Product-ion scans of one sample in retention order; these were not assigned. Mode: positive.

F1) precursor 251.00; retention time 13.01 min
large (30-100%): 174.992,98.984 | small (0-5%): 199.159,204.222,216.020,238.786,132.920,86.934,115.849,190.991,93.074,70.022,238.805,225.206,83.964,125.068,104.070,69.079

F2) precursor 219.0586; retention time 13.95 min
large (30-100%): 159.055 | medium (5-30%): 132.044,204.225,199.165 | small (0-5%): 80.885,177.065,70.885,132.921,81.087,102.931,112.107,65.925,130.967,99.894,62.991,64.958,79.869

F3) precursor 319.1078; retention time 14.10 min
large (30-100%): 301.097 | medium (5-30%): 144.044,273.818,118.065,174.055,275.118,301.216,274.086,302.101,273.102,302.082 | small (0-5%): 284.078,191.107,146.060,205.122,199.160,292.095,289.217

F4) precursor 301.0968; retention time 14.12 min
large (30-100%): 273.102,273.818 | medium (5-30%): 191.107,199.164,284.077,274.107,273.724 | small (0-5%): 252.067,204.224,265.766,209.921,86.870,109.867,132.905,265.798,79.969,197.012,259.894

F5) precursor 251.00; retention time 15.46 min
large (30-100%): 174.992,98.984 | small (0-5%): 204.225,199.177,225.112,234.835,98.942,79.966,134.932,124.141,63.886,141.928

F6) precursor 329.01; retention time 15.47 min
large (30-100%): 252.997,251.000,174.992 | medium (5-30%): 176.989,98.984,252.003,293.211 | small (0-5%): 311.221,311.082,273.818,273.051,272.339,284.077,252.084,272.289,211.108,272.064,199.177

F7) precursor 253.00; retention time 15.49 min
large (30-100%): 98.984,174.992,176.989 | medium (5-30%): 199.178 | small (0-5%): 117.868,71.912,59.988,127.039,180.057,205.904,65.887,134.936,56.959,87.880,163.108,196.868,113.116,57.940

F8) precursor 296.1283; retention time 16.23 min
large (30-100%): 250.122 | medium (5-30%): 121.065,277.216,273.818 | small (0-5%): 278.219,221.117,282.052,251.126,284.078,190.086,202.086,252.078,175.062,251.185,204.227,263.089,199.182,293.298

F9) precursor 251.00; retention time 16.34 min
large (30-100%): 174.992,98.984 | small (0-5%): 193.003,204.225,241.897,199.187,245.826,165.942,173.996,81.057,194.007,192.141,67.909,76.888,171.193,76.044

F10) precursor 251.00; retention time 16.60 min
large (30-100%): 174.992,98.984 | small (0-5%): 204.224,199.169,189.779,193.003,235.788,55.048,72.936,201.229,231.967,245.082,120.132,61.895

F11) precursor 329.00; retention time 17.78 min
large (30-100%): 252.997,251.000,174.992 | medium (5-30%): 98.984,176.989,252.003 | small (0-5%): 273.818,175.995,253.173

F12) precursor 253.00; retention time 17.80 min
large (30-100%): 98.984,174.992,176.989 | small (0-5%): 175.995,140.011,218.015,116.995,99.027,100.988

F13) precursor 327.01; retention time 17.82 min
large (30-100%): 251.000,174.992 | medium (5-30%): 98.984 | small (0-5%): 273.818,251.172

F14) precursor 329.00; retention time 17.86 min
large (30-100%): 252.997,251.000,174.992 | medium (5-30%): 98.984,176.989,252.004 | small (0-5%): 273.818,175.995,253.174

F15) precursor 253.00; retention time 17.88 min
large (30-100%): 98.984,176.989,174.992 | small (0-5%): 175.995,116.995,140.011,204.232,218.016,99.027,177.092,216.164,199.168

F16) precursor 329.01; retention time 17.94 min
large (30-100%): 252.997,251.000,174.992 | medium (5-30%): 176.989,98.984,252.003 | small (0-5%): 273.818,175.995,253.172

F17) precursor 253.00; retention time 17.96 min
large (30-100%): 98.984,174.992,176.989 | small (0-5%): 175.996,116.995,171.959,72.886,219.180,248.754,218.015,87.081,133.139,234.276,123.830

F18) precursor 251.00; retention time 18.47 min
large (30-100%): 174.992,98.984 | small (0-5%): 204.234,193.001,242.876,91.053,145.871,200.961,92.110,109.005,89.998,246.871,67.904,55.996,98.116,139.091,123.106,84.056

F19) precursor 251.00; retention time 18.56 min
large (30-100%): 174.992,98.984 | small (0-5%): 204.235,199.153,170.959,140.011,246.809,245.786,193.805,93.116,140.016,86.052,217.781,66.950

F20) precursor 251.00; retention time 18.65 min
large (30-100%): 174.992,98.984 | small (0-5%): 199.164,145.861,140.010,216.831,61.041,162.987,109.915,75.961,223.907,112.030,74.030,250.996,90.917,151.957,83.958,106.045

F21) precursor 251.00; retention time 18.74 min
large (30-100%): 174.992,98.984 | small (0-5%): 199.167,216.020,204.233,193.002,176.933,162.988,177.212,200.825,160.842,201.775,55.029,173.162,169.209,76.090

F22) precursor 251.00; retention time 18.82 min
large (30-100%): 174.992,98.984 | small (0-5%): 199.173,97.903,193.002,82.111,188.109,193.132,175.051,72.994,108.113,222.866,87.064,87.062

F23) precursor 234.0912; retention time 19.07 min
large (30-100%): 206.096 | medium (5-30%): 207.100 | small (0-5%): 234.091,120.081,170.096,204.237,199.164,188.107,226.030,216.081,220.755,222.815,76.953,96.013,73.039,97.970,57.060,194.054

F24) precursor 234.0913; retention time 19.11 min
large (30-100%): 206.097 | medium (5-30%): 207.100,170.097,188.107,199.157 | small (0-5%): 204.236,112.026,214.200,124.894,94.130,103.858,66.022,147.809,95.011,54.994,223.241,207.243,96.081

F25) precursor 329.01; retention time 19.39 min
large (30-100%): 252.997,251.000,174.992 | medium (5-30%): 176.989,98.984,273.818,252.004 | small (0-5%): 284.077,199.169,252.073,265.852,264.104,272.986,252.315,204.238,131.140,116.112,301.836

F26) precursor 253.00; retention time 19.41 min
large (30-100%): 98.984,176.989,174.992 | medium (5-30%): 199.170,204.236,175.995 | small (0-5%): 249.729,103.053,130.898,219.870,161.030,130.844,225.115,116.116,140.840

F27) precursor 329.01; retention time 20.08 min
large (30-100%): 252.997,251.000,174.992 | medium (5-30%): 176.989,98.984,252.004 | small (0-5%): 273.818,271.809,272.335,273.052,252.096,272.888,284.078,253.172,265.846,272.073,253.288,272.913

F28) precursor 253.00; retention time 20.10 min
large (30-100%): 98.984,174.992,176.989 | medium (5-30%): 204.234,199.192 | small (0-5%): 111.027,112.045,166.092,61.080,140.931,244.217,244.189,175.995,236.838,176.852,64.952,143.944,98.886

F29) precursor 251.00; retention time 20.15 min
large (30-100%): 174.992,98.984 | small (0-5%): 199.182,111.005,228.942,245.111,106.082,133.067,153.115,223.147,153.067,55.935

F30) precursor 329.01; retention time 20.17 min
large (30-100%): 252.997,251.000,174.992 | medium (5-30%): 176.989,98.984,273.818,252.003 | small (0-5%): 252.101,204.237,199.190,284.078,253.172,272.758,161.029,265.782,264.101,103.977,252.820

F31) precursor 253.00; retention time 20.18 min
large (30-100%): 98.984,174.992,176.989 | medium (5-30%): 204.238,160.130,186.002,136.119 | small (0-5%): 143.912,212.771,125.101,70.896,140.845,83.115,57.062,84.952,81.050,208.859

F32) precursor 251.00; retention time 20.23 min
large (30-100%): 174.992,98.984 | small (0-5%): 199.194,204.238,216.019,181.900,236.099,175.193,212.980,68.981,129.864,103.008,244.769

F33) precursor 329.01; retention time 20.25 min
large (30-100%): 252.997,251.000,174.992 | medium (5-30%): 176.989,98.984,273.818,252.004 | small (0-5%): 204.240,264.103,311.223,199.190,265.845,234.025,294.025,217.210,252.941

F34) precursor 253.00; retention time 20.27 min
large (30-100%): 98.984,174.992,176.989 | medium (5-30%): 199.192,189.849 | small (0-5%): 162.127,152.085,154.815,143.922,159.067,196.222,62.912,99.885,191.904

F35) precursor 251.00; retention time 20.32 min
large (30-100%): 174.992,98.984 | small (0-5%): 199.196,204.240,185.825,119.108,135.897,247.921,108.927,171.194,247.130,89.064,95.085,185.109,98.061,62.084,67.018

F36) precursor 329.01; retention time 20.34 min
large (30-100%): 252.997,251.000,174.992 | medium (5-30%): 98.984,176.989,252.003 | small (0-5%): 273.818,284.077,273.049,311.222,252.105,272.195,272.128,272.335,272.152,272.920,216.016,272.735

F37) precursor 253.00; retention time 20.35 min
large (30-100%): 98.984,176.989,174.992 | medium (5-30%): 204.235,151.821 | small (0-5%): 129.835,173.128,67.003,133.885,77.061,137.906,173.118,134.861,118.965,134.837,156.142,89.894

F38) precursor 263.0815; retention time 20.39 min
large (30-100%): 235.086 | medium (5-30%): 236.090 | small (0-5%): 245.226,263.081,244.198,95.033,204.973,234.132,120.081,252.104,247.828,204.236,199.194,218.909,138.119,163.886

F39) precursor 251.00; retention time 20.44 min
large (30-100%): 174.992,98.984 | small (0-5%): 193.001,199.199,212.834,71.993,113.018,190.796,242.971,141.167,109.990,176.036,77.032

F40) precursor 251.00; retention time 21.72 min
large (30-100%): 174.992,98.984 | small (0-5%): 204.232,86.970,199.195,199.173,90.901,95.085,210.145,76.926,112.049,133.011,57.964,232.277,122.096,79.876

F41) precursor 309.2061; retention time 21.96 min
large (30-100%): 291.195,193.122 | medium (5-30%): 273.818 | small (0-5%): 291.252,264.103,199.204,252.117,291.230,204.231,291.930,284.079,265.767,265.830,82.881,285.313,122.878,305.321,169.800

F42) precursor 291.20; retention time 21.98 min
large (30-100%): 193.122 | medium (5-30%): 273.818,284.079,245.190,264.104 | small (0-5%): 199.209,273.182,265.751,209.917,160.885,229.850,189.237,229.764,269.763,127.880,179.131,92.914,271.983

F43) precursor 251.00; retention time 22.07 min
large (30-100%): 174.992,98.984 | small (0-5%): 193.002,204.232,199.214,127.878,99.090,236.089,188.179,228.218,94.121,217.889,74.009

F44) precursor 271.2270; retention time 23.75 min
large (30-100%): 271.227 | medium (5-30%): 235.206,253.216,217.195,264.104,252.114,204.237,199.199,265.763,265.932 | small (0-5%): 101.867,145.161,136.908,252.127,137.830,183.884,62.933

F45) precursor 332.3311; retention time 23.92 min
large (30-100%): 240.268 | medium (5-30%): 273.818,241.272,254.994,252.997 | small (0-5%): 284.078,199.192,254.001,204.235,329.277,275.237,252.100,176.989,137.145,261.923,212.212,162.084,82.048

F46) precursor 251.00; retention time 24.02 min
large (30-100%): 174.992,98.984 | small (0-5%): 204.238,216.018,163.147,193.002,154.190,184.910,244.286,110.969,93.953,170.815,76.041,79.994,117.007,164.901,188.946,76.914

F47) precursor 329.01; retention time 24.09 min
large (30-100%): 252.997,251.000,174.992 | medium (5-30%): 176.989,273.818,98.984,252.004 | small (0-5%): 284.079,252.111,264.104,204.237,252.820,302.292,265.910,114.139,199.200,223.141,320.019

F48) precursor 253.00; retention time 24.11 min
large (30-100%): 98.984,174.992,176.989 | medium (5-30%): 204.238,199.198,94.948,211.803,177.138,159.090,92.983,186.968,83.922,81.101,70.042 | small (0-5%): 163.117,153.081

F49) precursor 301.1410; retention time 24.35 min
large (30-100%): 245.078 | medium (5-30%): 273.818 | small (0-5%): 264.104,284.077,204.239,246.081,265.830,266.053,287.239,280.197,103.985,115.034,278.016,248.840,109.843,252.064

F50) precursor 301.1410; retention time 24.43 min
large (30-100%): 245.079,273.818 | medium (5-30%): 199.179,284.079,252.085,204.236,199.220,264.104,126.045,274.168,220.082,85.977,271.147,125.937,116.031,251.094,172.985,263.294

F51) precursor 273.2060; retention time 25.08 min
large (30-100%): 259.190,217.143 | medium (5-30%): 203.127,185.117 | small (0-5%): 139.112,149.096,121.101,167.107,241.179,171.138,199.133

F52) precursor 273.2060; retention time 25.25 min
large (30-100%): 259.190,217.143 | medium (5-30%): 203.128,185.117 | small (0-5%): 139.112,149.096,121.101,167.107,241.179,199.133,171.138

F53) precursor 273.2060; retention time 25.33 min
large (30-100%): 259.190,217.143 | medium (5-30%): 203.128,185.117 | small (0-5%): 139.112,149.096,167.107,244.264,215.047,121.101,199.133,241.179,258.764,199.201,254.247

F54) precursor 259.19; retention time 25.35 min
large (30-100%): 259.190,203.128 | medium (5-30%): 185.117,204.237 | small (0-5%): 252.127,199.210,150.862,106.126,160.178,222.111,75.991,63.034,137.130,183.977,116.008,76.917,73.019,161.877

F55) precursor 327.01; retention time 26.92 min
large (30-100%): 251.000 | medium (5-30%): 174.992,273.818,98.984 | small (0-5%): 264.103,251.171,252.107,204.232,199.196,265.805,251.287,90.016,265.873,281.162,86.954,109.109

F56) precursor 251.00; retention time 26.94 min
large (30-100%): 174.992,98.984 | small (0-5%): 204.237,199.191,77.964,88.967,217.750,71.958,57.943,182.170,91.041,61.064

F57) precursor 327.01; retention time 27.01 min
large (30-100%): 251.000 | medium (5-30%): 174.992,273.818,98.984 | small (0-5%): 284.077,204.235,265.829,80.880,199.892,92.994,110.955,251.169,250.230

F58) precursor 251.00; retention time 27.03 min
large (30-100%): 174.992,98.984 | medium (5-30%): 199.202 | small (0-5%): 113.144,246.255,167.090,123.955,87.957,147.193,153.164,120.078,60.981,183.167,170.905,164.046,236.149,59.976,108.087

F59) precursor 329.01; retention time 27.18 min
large (30-100%): 252.997,251.000,174.992 | medium (5-30%): 176.989,98.984,252.003 | small (0-5%): 273.819,204.235,284.077,272.250,252.122,273.009,220.115,207.116,272.092,271.722,272.306,272.026

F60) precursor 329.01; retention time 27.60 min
large (30-100%): 252.997,251.000 | medium (5-30%): 174.992,273.817,176.989,98.984,252.003 | small (0-5%): 284.078,204.240,264.105,252.110,253.173,183.043,219.153,103.011,189.185,237.907,199.196

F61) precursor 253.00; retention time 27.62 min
large (30-100%): 98.984,174.992,176.989 | medium (5-30%): 204.239,102.956,143.177,204.057,119.009,197.129,125.968,194.888,74.984,64.093,80.106,204.026

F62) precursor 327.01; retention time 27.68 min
large (30-100%): 251.000 | medium (5-30%): 174.992,273.818,98.984 | small (0-5%): 284.078,265.850,289.169,150.846,252.130,168.880,175.801,93.951,291.316,289.092,320.115,126.955,101.992,218.971

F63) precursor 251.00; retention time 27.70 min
large (30-100%): 174.992,98.984 | medium (5-30%): 204.235 | small (0-5%): 241.011,199.771,110.937,185.023,203.798,242.026,61.046

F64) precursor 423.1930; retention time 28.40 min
large (30-100%): 279.174,301.156 | medium (5-30%): 133.065,280.178,240.152,319.167,239.150,302.160 | small (0-5%): 273.819,284.079,273.052,272.171,195.123,418.369,204.234,329.272,252.098,272.278

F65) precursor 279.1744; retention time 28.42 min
large (30-100%): 133.065,273.818 | medium (5-30%): 134.068,252.095 | small (0-5%): 265.756,271.160,277.290,177.047,85.954,207.016,110.935,152.923,188.141,66.039,77.068,88.909,70.927,104.129

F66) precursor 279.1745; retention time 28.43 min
large (30-100%): 133.065,149.023 | medium (5-30%): 273.818,173.096,167.034,205.086,261.164 | small (0-5%): 222.969,134.068,264.104,145.101,252.098,190.051,220.132,126.037,199.188,127.828,121.977

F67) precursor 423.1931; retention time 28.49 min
large (30-100%): 279.174,301.156 | medium (5-30%): 133.065,280.178,302.160,273.818,239.148,377.326,273.051,252.099,195.123,284.077,199.189,204.236,319.167,329.272,272.871 | small (0-5%): 272.801

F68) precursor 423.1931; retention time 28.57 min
large (30-100%): 279.174,273.818,301.156 | medium (5-30%): 133.065,280.178,329.274,252.100,264.105,204.240,239.150,240.151,302.157,199.189,284.078,216.939,394.778 | small (0-5%): 140.921,269.272

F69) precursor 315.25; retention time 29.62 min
large (30-100%): 259.190,203.127 | medium (5-30%): 185.117 | small (0-5%): 139.112,121.101,149.096,241.179,167.107

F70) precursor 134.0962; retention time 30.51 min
large (30-100%): 134.096 | medium (5-30%): 106.065,124.836,124.932 | small (0-5%): 55.978,92.087,116.921,80.091,88.023,94.925

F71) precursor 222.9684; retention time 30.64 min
large (30-100%): 160.976 | medium (5-30%): 125.000,98.984,204.244 | small (0-5%): 85.879,142.021,142.115,143.979

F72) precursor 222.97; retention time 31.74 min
large (30-100%): 160.976 | medium (5-30%): 125.000,199.203,140.162,126.027,199.246,207.974,63.925,136.009,203.046,183.192 | small (0-5%): 71.917

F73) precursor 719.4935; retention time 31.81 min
large (30-100%): 577.517,578.520 | medium (5-30%): 463.250,273.817 | small (0-5%): 284.078,464.253,719.489,645.405,448.200,651.848,616.936,204.244,329.290,401.766,252.095,265.873,586.417,291.743

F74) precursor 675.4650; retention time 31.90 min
large (30-100%): 419.224 | medium (5-30%): 420.229,645.415,273.819,272.336,448.199,273.051,284.077,272.117,329.291,675.467,272.261,272.720,252.114,265.919,204.240,559.082,289.003

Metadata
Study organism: Bacteria
Acquired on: LTQ Orbitrap
Medium: ISP-2 broth with sea salt
Strain: isolate KP125
Material: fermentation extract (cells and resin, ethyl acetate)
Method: LTQ Orbitrap positive mode
Dataset: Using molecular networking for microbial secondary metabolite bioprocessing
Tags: Actinomycetes, Bacillus
MassIVE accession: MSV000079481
